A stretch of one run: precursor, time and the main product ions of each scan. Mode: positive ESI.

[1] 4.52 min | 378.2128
361.1946:1000;
360.2715:610;
157.0614:501;
322.0549:455;
113.1362:418;
111.1096:317;
123.1059:306;
248.1244:302;
320.8859:219;
343.2903:172;
318.2735:131;
85.0808:126;
154.9088:112;
348.2834:112;
159.0612:110;
117.0880:103;
359.2841:103;
231.1277:101

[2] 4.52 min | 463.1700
407.1027:1000;
463.1644:327;
351.0402:201;
275.0085:150

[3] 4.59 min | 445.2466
427.3362:1000;
428.3259:463;
436.7532:271;
429.2154:247;
385.0052:148;
409.3729:145;
399.3830:133;
387.2091:130;
386.4510:105;
401.3053:90;
209.1370:88;
410.3152:71;
197.1454:70;
255.2117:67;
339.3289:65;
417.3889:64;
311.2959:64;
265.1389:58

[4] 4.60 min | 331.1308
275.0753:1000;
175.0208:695;
231.0526:443;
313.1884:116;
83.0768:108;
227.0288:99;
181.0578:65;
101.0681:45

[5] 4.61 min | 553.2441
495.1755:1000;
535.3362:121;
423.3190:85;
493.3943:80;
465.3319:61;
309.2550:54;
466.2835:41;
237.1330:37;
339.2136:34;
365.2078:34;
367.1682:34;
295.2248:32;
463.3445:30

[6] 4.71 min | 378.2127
360.1878:1000;
378.2119:994;
361.1641:923;
99.0533:639;
157.0486:450;
115.0299:398;
97.1343:373;
113.0520:330;
141.1031:275;
343.1399:256;
123.1377:226;
248.1804:225;
101.1122:200;
111.1513:189;
318.2132:146;
332.2107:144;
95.1044:125;
171.1565:106

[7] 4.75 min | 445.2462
427.2922:1000;
428.3657:470;
429.1446:406;
436.8763:381;
411.1931:149;
231.1822:147;
357.3368:145;
195.1800:144;
409.4969:142;
253.2185:123;
399.3595:122;
313.2481:117;
408.7977:111;
373.1948:110;
257.1237:108;
269.1395:99;
242.1776:96;
255.2747:94

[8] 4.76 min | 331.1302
275.0711:1000;
175.0408:703;
231.0903:410;
313.2198:135;
227.1130:103;
83.0613:96;
180.9750:67;
101.1241:49;
252.9919:30

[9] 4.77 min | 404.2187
387.2400:1000;
386.4360:237;
369.3140:172;
99.1188:87;
330.2073:78;
385.3166:67;
327.2007:65;
341.3218:61;
157.0650:56;
329.2955:54;
123.1441:53;
97.0731:50;
344.2935:43;
359.3011:39;
311.8890:37;
169.1556:37;
141.1267:34;
113.1528:31

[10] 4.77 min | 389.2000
333.1367:1000;
389.1982:399;
332.1345:309;
175.0158:33;
331.1296:32

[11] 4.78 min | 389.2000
333.1384:1000;
332.1376:305;
371.2090:117;
372.2655:94;
331.1765:52;
333.7388:33

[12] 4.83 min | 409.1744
391.2972:1000;
349.2026:277;
373.1877:188;
390.4601:179;
363.3575:171;
295.1242:140;
321.2133:137;
309.1397:135;
351.2046:129;
223.1915:100;
123.0790:99;
279.2374:91;
237.1172:85;
335.2976:75;
307.2015:73;
251.2154:63;
181.1848:61;
347.3393:59

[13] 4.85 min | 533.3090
515.3596:1000;
524.8777:842;
516.3828:674;
473.3208:267;
403.2435:240;
475.3078:187;
498.3356:170;
521.8776:170;
487.4244:154;
488.4246:153;
489.3766:149;
445.2984:136;
497.2544:131;
501.3615:96;
527.4664:95;
343.2634:89;
305.0330:85;
433.4327:80

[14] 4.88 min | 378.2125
361.1982:1000;
360.2945:986;
99.0846:594;
157.1754:516;
97.0661:507;
115.0696:465;
248.2329:437;
113.0472:412;
141.0802:398;
123.1325:314;
343.2450:314;
101.1409:268;
318.2286:221;
111.0839:192;
159.1216:168;
290.2958:166;
231.1530:166;
155.1249:162

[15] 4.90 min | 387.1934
331.1309:1000;
387.1973:217;
175.0156:119;
231.0784:88;
255.1205:85;
275.0681:80;
183.0632:46

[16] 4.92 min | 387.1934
331.1770:1000;
369.2681:183;
370.2710:70;
255.1871:61;
327.1490:40;
341.3513:30

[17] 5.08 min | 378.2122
360.1560:1000;
361.2130:947;
98.9786:645;
157.1515:576;
115.0570:507;
113.0627:435;
97.0599:434;
248.2148:321;
123.0743:286;
111.0576:281;
140.9210:262;
101.0378:232;
318.3105:229;
342.3682:167;
231.1300:167;
332.2011:151;
171.1829:132;
137.0778:129

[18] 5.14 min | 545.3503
478.3554:1000;
527.3553:579;
528.2618:360;
488.1732:333;
498.6889:242;
495.1965:234;
487.2805:182;
415.2366:160;
485.2508:151;
510.3350:145;
445.3333:129;
489.2142:117;
486.2521:108;
469.3667:102;
457.3697:101;
536.5074:99;
455.4275:95;
509.2967:94

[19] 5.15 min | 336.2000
318.2097:1000;
318.2495:927;
123.0810:853;
99.0437:400;
300.1939:380;
204.1369:335;
197.0063:308;
121.0917:308;
292.1071:308;
103.0353:288;
111.8587:274

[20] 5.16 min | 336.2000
318.1992:1000;
319.1763:404;
290.1572:126;
276.3414:122;
300.1669:105;
123.1004:92;
292.2448:92;
115.0794:91;
278.1730:83;
157.0427:76;
222.2331:66;
131.1260:66;
317.1902:61;
272.2523:61;
113.0608:55;
308.3262:55;
97.0613:54;
99.0376:54

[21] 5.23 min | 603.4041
545.3298:1000;
536.8932:497;
603.4022:108;
585.2738:71;
586.3486:31

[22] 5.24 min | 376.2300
320.1542:1000;
359.2058:876;
157.0717:408;
319.1483:359;
99.0695:352;
341.1602:338;
358.4166:274;
299.1984:75;
113.1114:75;
357.4382:60;
169.1675:53;
123.0269:50;
155.1656:47;
316.2460:46;
115.0649:46;
101.1329:42;
141.0862:35;
109.0761:32

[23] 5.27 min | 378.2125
360.3015:1000;
361.2044:631;
115.0621:437;
97.0984:348;
157.1447:318;
248.2141:275;
113.0688:227;
343.1784:216;
141.1549:215;
318.2187:198;
101.0071:195;
111.0950:192;
359.2234:141;
125.0939:123;
290.3087:116;
155.1482:111;
109.1189:103;
95.1017:99

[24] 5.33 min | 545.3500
478.3657:1000;
536.2499:768;
536.9714:245;
527.4536:167;
528.3563:84;
485.3082:79;
445.0071:73;
463.2380:70;
472.8172:67;
322.2747:57;
539.6724:53;
510.3059:48;
281.1916:42;
457.3116:39;
498.6969:33;
300.2862:30

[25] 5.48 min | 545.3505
478.3838:1000;
527.3298:453;
528.3886:375;
445.1834:290;
510.3625:166;
479.1885:166;
536.2910:96;
253.2151:92;
415.2610:90;
487.3783:82;
485.2563:82;
225.0609:77;
444.1733:70;
454.2734:65;
255.3008:62;
313.2539:61;
457.2775:58;
401.3313:56

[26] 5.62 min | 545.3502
273.2620:1000;
272.2587:679;
274.2651:402;
345.1631:31;
399.7758:30

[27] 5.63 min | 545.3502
273.2925:1000;
272.2752:979;
274.2890:179;
445.1279:117;
527.4467:92;
444.2266:65;
459.0310:54;
528.4012:48;
446.2550:35

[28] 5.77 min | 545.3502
527.3408:1000;
445.3579:943;
536.3936:919;
528.3190:901;
495.7400:651;
444.5130:579;
485.3916:535;
273.2345:372;
537.0736:314;
446.3448:298;
526.4236:289;
272.3084:231;
510.3841:225;
457.3965:213;
468.3493:206;
415.0974:177;
487.3296:171;
429.2287:162

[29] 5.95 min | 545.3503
527.3961:1000;
526.4214:640;
528.4216:439;
510.3885:229;
485.1987:182;
487.5127:174;
509.6834:152;
464.8022:113;
415.1628:109;
513.3648:85;
525.5590:78;
283.1524:78;
186.1692:77;
473.3023:77;
269.2194:69;
227.1500:67;
255.2247:66;
492.4788:65

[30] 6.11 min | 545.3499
527.4305:1000;
528.4081:703;
526.2876:570;
485.5885:415;
478.4089:360;
510.4482:291;
404.7685:248;
487.3189:189;
529.4243:166;
432.4219:154;
226.1610:149;
271.1827:137;
124.0866:134;
464.4452:133;
369.3521:133;
431.1660:121;
367.4173:121;
482.2713:113

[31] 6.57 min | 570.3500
184.0736:1000;
104.1069:406;
185.0772:234;
551.3336:214;
570.3469:117;
105.1102:88;
186.0778:57;
552.3365:55

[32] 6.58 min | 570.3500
551.4438:1000;
184.1158:155;
552.3683:121;
185.1109:40

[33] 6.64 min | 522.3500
184.0736:1000;
185.0771:399;
186.0779:297;
504.3347:34;
104.1070:31

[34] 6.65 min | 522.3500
504.3591:1000;
184.0230:765;
185.0432:344;
186.0793:228;
503.3524:201;
502.3712:39

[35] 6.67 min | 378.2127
360.3071:1000;
361.1749:632;
157.1256:382;
99.0647:316;
115.0791:289;
359.3274:285;
248.1797:229;
113.0203:197;
123.0592:172;
318.2871:141;
342.3625:133;
343.3169:129;
109.0863:119;
159.0438:102;
137.1261:87;
195.1596:85;
231.1568:84;
181.2008:83

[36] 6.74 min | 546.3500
184.0736:1000;
104.1070:388;
185.0772:283;
186.0779:122;
546.3463:105;
105.1102:103;
527.3332:76;
528.3359:57

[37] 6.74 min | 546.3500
527.3852:1000;
528.3617:305;
184.0986:224;
185.0771:65;
529.3961:32

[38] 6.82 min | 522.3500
184.0736:1000;
104.1070:430;
185.0772:379;
522.3463:238;
186.0779:231;
105.1102:134;
504.3364:115

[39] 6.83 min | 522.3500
504.4054:1000;
503.4302:413;
184.0576:263;
185.0994:87;
186.0599:61;
502.4044:42

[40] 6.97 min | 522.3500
184.0736:1000;
104.1069:445;
185.0771:362;
522.3462:271;
186.0779:267;
105.1102:138;
504.3359:115

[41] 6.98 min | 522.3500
504.3952:1000;
503.4433:194;
184.0862:189;
185.0732:81;
186.0867:46;
502.4139:39

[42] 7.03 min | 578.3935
561.3608:1000;
560.4962:943;
520.3865:871;
559.5524:533;
569.6707:459;
543.1700:449;
519.3429:209;
448.4274:175;
568.8544:155;
405.3010:149;
518.4576:141;
502.5027:107;
517.7171:100;
464.2731:95;
534.3767:89;
515.4250:84;
123.1165:78;
525.4348:77

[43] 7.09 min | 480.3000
462.3481:1000;
461.3718:480;
339.3064:232;
338.3311:187;
337.3336:74;
460.4072:46;
419.3462:32

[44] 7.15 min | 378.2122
360.2988:1000;
361.1791:903;
99.0384:439;
97.1217:328;
115.1331:287;
359.2374:270;
157.1037:258;
141.1738:248;
113.0575:239;
123.1217:197;
111.1246:173;
343.2166:169;
318.3672:168;
248.2253:167;
342.2267:156;
195.1646:137;
319.2464:90;
317.7354:87

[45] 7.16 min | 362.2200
345.1849:1000;
344.4241:480;
99.0209:254;
97.1093:191;
113.0576:149;
123.0319:136;
156.9975:127;
181.1511:98;
343.4058:98;
115.0826:97;
302.1709:93;
327.2717:89;
132.0748:86;
111.1314:82;
334.1837:76;
320.2807:64;
137.1288:56;
109.1139:55

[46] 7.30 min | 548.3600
184.0736:1000;
104.1069:421;
185.0771:348;
186.0780:230;
548.3603:171;
105.1102:122;
530.3533:87

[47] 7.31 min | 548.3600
529.4045:1000;
530.3719:646;
184.0676:281;
185.0673:86;
186.0895:31

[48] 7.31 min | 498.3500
184.0735:1000;
185.0772:392;
186.0780:293;
104.1072:35;
498.3480:32

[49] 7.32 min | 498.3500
480.3749:1000;
184.0876:967;
479.3840:605;
185.0475:387;
186.0533:232;
478.4679:50

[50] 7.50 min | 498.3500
184.0737:1000;
104.1070:394;
185.0772:349;
186.0779:200;
498.3468:179;
105.1102:121;
480.3357:89;
479.3320:42

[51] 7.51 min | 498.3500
479.3918:1000;
184.0945:229;
480.3124:185;
185.0600:70;
104.1118:57

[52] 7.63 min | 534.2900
104.1070:1000;
475.2226:721;
534.2955:293

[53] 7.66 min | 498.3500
184.0736:1000;
104.1069:419;
185.0771:395;
186.0778:249;
498.3460:236;
105.1102:149;
480.3354:104

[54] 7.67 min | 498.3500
479.4042:1000;
480.3832:841;
184.1001:326;
185.0773:133;
104.1247:98;
478.5265:57;
186.1036:49;
105.1159:33

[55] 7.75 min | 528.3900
184.0735:1000;
104.1069:431;
528.3936:360;
510.3835:112

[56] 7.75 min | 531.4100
184.0735:1000;
104.1069:397;
185.0771:323;
186.0778:191;
105.1101:113;
513.3954:95;
512.3920:54

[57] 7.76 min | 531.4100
512.4587:1000;
513.3962:390;
184.0815:224;
185.0760:71;
511.8009:40

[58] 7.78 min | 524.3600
505.4164:1000;
506.3751:691;
184.0767:304;
185.0620:104;
504.4021:37;
186.1133:36

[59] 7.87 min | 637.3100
581.2451:1000;
582.2487:395;
525.1829:331;
637.3087:270;
393.0882:130;
526.1862:109;
337.0252:44;
583.2504:34

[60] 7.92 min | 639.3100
583.2499:1000;
527.1872:312;
582.2470:291;
526.1846:172;
639.3127:164;
394.0903:85;
395.0923:69;
393.0872:55;
337.0246:34;
338.0275:34;
471.1236:30

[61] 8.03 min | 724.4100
707.6021:1000;
706.5889:973;
638.5125:553;
664.4919:525;
716.1143:491;
663.5623:442;
574.5308:380;
705.6132:380;
693.9921:343;
533.4372:292;
635.2927:284;
617.9396:252;
479.3379:244;
463.2973:216;
689.8795:210;
646.5206:202;
666.4462:201;
578.3245:195

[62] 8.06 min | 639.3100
583.2499:1000;
527.1872:314;
582.2468:242;
639.3126:164;
526.1848:146;
394.0904:83;
395.0923:79;
393.0872:50;
338.0274:37;
337.0244:30

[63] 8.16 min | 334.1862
317.1801:1000;
316.2273:570;
101.1102:287;
115.0795:276;
171.1727:269;
99.1122:222;
299.1859:205;
109.1069:203;
215.1776:192;
169.0800:183;
157.0652:169;
204.2105:157;
123.1125:143;
149.1190:129;
113.0538:124;
111.1043:117;
167.0845:117;
274.3140:95

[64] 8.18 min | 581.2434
525.2183:1000;
563.3912:57;
184.0717:38

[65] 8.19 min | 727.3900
669.3324:1000;
727.3854:403;
613.2709:281;
369.1844:77

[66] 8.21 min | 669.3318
369.1832:1000;
613.2704:797;
557.2078:520;
313.1205:328;
669.3326:323;
181.0264:208;
283.1100:125;
245.0943:85;
501.1453:41;
227.0474:37;
189.0315:37;
383.1992:33

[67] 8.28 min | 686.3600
669.4724:1000;
668.4622:115;
651.4319:87;
627.3845:53;
626.3746:35;
431.2531:33

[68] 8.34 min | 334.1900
317.1899:1000;
316.3072:710;
101.1040:306;
215.1751:283;
171.1426:282;
99.0417:271;
113.0777:270;
97.1308:239;
169.1638:233;
157.2072:226;
149.0733:192;
167.1497:172;
274.2910:143;
299.2028:139;
109.1357:138;
123.1256:135;
131.1060:91;
203.1668:84

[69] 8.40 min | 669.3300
613.3563:1000;
369.2205:73;
557.2918:63;
651.5250:37

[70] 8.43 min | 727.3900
669.4937:1000;
709.5641:677;
667.4199:553;
597.4682:506;
337.2101:323;
639.5709:291;
691.2679:215;
539.3604:213;
653.6204:210;
655.4252:210;
710.5906:206;
425.2867:206;
651.4346:181;
668.8320:178;
629.4469:174;
497.3741:173;
367.2743:165;
323.1805:159

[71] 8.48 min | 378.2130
319.2563:1000;
360.3308:101;
361.2356:98;
320.2455:67;
113.0551:37;
97.1094:37;
157.1315:35;
359.3767:30;
248.2698:30

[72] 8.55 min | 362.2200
345.2019:1000;
344.1455:334;
303.2524:307;
99.1108:174;
157.0944:127;
113.1503:125;
327.2180:98;
111.1072:86;
302.2660:75;
285.2698:58;
141.1740:54;
115.0804:53;
243.1097:49;
181.1725:47;
287.1087:40;
95.0800:39;
215.1209:36;
316.2690:35

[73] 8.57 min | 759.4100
401.2092:1000;
701.3589:494;
283.2637:229;
284.2669:193;
184.0736:125;
245.0939:83;
478.8659:79;
759.4000:74;
479.8682:68;
371.1988:65;
241.0631:57;
133.0859:43;
700.0795:36;
123.0415:32;
281.0530:31

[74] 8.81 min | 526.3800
184.0735:1000;
185.0772:351;
186.0779:266;
283.2633:124;
199.1331:90;
508.3661:52;
104.1071:40

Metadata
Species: Homo sapiens
Mass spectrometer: LTQ Velos ETD
Material: blood plasma
Method: LC-MS/MS lipidomics, positive mode
Dataset: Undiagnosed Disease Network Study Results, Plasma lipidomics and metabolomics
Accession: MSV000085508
